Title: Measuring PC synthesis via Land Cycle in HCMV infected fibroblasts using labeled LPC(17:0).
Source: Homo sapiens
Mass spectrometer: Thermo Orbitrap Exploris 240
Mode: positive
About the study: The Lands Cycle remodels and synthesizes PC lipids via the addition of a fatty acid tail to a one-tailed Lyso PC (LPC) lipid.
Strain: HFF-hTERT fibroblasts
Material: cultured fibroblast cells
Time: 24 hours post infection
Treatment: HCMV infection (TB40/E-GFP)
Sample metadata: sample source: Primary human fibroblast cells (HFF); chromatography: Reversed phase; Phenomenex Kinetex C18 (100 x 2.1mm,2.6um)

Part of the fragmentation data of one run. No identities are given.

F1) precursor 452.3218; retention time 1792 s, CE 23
202.0776:100 228.9668:18 74.0403:16 86.9352:15 206.0725:14 125.0485:13 439.4793:13 54.9393:13 51.9093:12 58.9048:12

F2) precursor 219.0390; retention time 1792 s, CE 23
202.0777:100 219.0378:97 177.8122:21 166.9816:20 85.1093:19 190.9157:18 157.9536:17 152.0006:16

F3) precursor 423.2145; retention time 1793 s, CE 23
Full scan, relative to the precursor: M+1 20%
423.2140:100 234.0523:6 211.8263:6 332.2881:5 342.8977:4 331.1583:4

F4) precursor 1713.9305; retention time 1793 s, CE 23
202.0655:100 1160.9441:57 872.3402:57 531.2878:57 414.5980:49 387.9296:49 188.6088:46 480.4083:46 176.9904:46 305.5372:45

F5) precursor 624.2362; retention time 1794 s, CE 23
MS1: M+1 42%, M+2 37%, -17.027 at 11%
228.9705:100 430.9028:84 545.6619:81 162.1147:78 521.5710:72 79.0115:71 160.9380:71 334.1232:71 87.8679:68

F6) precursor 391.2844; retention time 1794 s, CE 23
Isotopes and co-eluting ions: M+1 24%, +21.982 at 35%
228.9640:100 257.2980:58 57.0230:56 88.9781:48

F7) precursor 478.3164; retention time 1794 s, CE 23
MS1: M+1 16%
228.9588:100 228.9717:78 252.7317:56 63.0866:53 163.1760:52 304.0620:44

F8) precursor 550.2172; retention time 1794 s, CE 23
71.2196:100 110.5934:97 108.9680:95 500.4534:88 71.5773:84 97.1942:82 58.3309:80 386.7676:80 213.4112:76 106.6187:76

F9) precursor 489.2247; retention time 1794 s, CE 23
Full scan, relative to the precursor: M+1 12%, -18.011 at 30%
489.2247:100 228.9678:9 274.2209:6 158.8496:5 344.3941:4 249.0507:4 188.2423:4 329.0698:4 355.9769:4 59.0715:4

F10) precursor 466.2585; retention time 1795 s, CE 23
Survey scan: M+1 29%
228.9619:100 401.9178:77 124.1493:74 355.0574:73 90.0790:67 89.9108:67 104.0201:64

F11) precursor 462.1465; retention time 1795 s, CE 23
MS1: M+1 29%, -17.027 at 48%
118.0767:100 282.1868:98 81.0190:90 72.9833:86 83.9811:86 318.3755:83 417.7265:79 100.8735:79

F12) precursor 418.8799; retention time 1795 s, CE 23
202.0890:100 100.0414:51 58.0902:51 71.1050:48 105.0957:48 172.8006:47

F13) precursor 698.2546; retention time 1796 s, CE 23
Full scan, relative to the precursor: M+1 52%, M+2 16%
202.0890:100 591.3845:54 510.7328:51 584.7144:50 149.8720:47

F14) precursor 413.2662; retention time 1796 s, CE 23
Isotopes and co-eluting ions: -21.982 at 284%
413.2652:100 202.0890:27 148.8100:15 63.9177:14 252.1098:14 291.9874:13 124.0292:13 50.0768:13 59.0342:12

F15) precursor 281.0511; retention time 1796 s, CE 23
228.9690:100 281.0510:65 226.2134:21 104.1912:19 277.4679:18 90.8361:17 64.3216:16 92.2993:16 127.5460:16 71.1435:16

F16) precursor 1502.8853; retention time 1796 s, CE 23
202.0888:100 362.0617:81 197.0667:78 228.9660:69 558.7626:69 366.8370:63 233.3862:63 404.9129:61 201.3823:61 187.5700:61

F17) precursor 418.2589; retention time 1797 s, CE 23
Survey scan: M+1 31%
221.3292:100 222.4437:93 66.4320:92 131.5816:91 271.2002:90 98.7373:90 105.3923:88 56.2915:88 79.7547:87 93.6990:83

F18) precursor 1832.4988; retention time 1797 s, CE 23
228.9641:100 163.8747:52 535.9354:51 229.9424:50 673.1221:50 485.1534:50 211.1514:50 532.0625:49 180.4563:46

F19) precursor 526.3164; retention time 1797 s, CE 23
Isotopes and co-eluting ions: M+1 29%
228.9642:100 481.5229:69 326.2213:63 378.8899:59

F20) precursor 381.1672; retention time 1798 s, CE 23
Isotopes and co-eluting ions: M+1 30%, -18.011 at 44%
381.1669:100 228.9701:33 252.2093:6 216.9723:6 53.9997:6

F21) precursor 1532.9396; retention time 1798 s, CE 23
202.0889:100 228.9701:86 1434.6146:59 548.4493:59 378.1135:58 721.2612:58 185.4394:57 236.2749:56 206.5601:53 169.2515:50

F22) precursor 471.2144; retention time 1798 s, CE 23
471.2148:100 228.9670:21 165.0740:15 130.1724:14 185.1567:12 397.1270:12

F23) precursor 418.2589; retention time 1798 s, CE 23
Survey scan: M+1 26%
202.0890:100 202.0656:91 88.9783:66 122.8478:65 371.2708:60 127.9577:57 55.9009:55

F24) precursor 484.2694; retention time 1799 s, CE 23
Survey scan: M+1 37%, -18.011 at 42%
280.9409:100 83.9595:88 83.0396:85

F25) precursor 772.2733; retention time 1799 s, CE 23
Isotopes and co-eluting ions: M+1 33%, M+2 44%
202.0888:100 84.9575:61 261.7910:55 247.0103:51

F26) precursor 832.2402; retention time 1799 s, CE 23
355.0699:100 299.0619:27 429.0876:23 239.0941:23 221.0849:21 415.0362:18 359.0276:14 281.0517:12 131.1089:11 414.1815:10

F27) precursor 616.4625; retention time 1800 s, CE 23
202.0657:100 210.1622:71 114.9445:70 297.8553:59 307.8880:56 136.8403:56 97.8546:53

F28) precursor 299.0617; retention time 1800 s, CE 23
273.7289:100 59.0107:99 108.0998:88
